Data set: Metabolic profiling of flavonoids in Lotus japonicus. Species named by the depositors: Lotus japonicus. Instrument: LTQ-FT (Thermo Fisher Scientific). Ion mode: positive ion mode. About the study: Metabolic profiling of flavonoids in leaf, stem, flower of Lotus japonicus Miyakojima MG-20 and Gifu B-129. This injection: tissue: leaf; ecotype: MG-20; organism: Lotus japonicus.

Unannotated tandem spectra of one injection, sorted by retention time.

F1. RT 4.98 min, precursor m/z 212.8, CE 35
Tall (> 20 %): [166.8]
Medium (5–20 %): [172.0]
Short (≤ 5 %): [171.4]

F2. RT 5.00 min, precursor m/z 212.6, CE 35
Tall (> 20 %): [166.8]
Medium (5–20 %): [171.8]

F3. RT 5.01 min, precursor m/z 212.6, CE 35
Tall (> 20 %): [166.8]
Medium (5–20 %): [171.9]

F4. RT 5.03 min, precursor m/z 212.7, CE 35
Tall (> 20 %): [166.9]
Medium (5–20 %): [172.0]
Short (≤ 5 %): [171.2]

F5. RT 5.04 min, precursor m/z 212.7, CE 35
Tall (> 20 %): [166.8]
Medium (5–20 %): [172.0]

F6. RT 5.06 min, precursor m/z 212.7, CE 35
Tall (> 20 %): [166.8]
Medium (5–20 %): [171.8]

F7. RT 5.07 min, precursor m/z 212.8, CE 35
Tall (> 20 %): [166.8]
Medium (5–20 %): [171.8]

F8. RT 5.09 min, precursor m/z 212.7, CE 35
Tall (> 20 %): [166.9]
Medium (5–20 %): [171.9]

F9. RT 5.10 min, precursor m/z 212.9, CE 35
Tall (> 20 %): [166.9]
Medium (5–20 %): [171.8]

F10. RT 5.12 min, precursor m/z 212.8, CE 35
Tall (> 20 %): [166.8]
Medium (5–20 %): [172.0]

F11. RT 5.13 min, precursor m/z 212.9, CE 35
Tall (> 20 %): [166.8]
Medium (5–20 %): [172.0]
Short (≤ 5 %): [171.4]

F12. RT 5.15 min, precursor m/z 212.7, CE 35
Tall (> 20 %): [166.8]
Medium (5–20 %): [171.9]
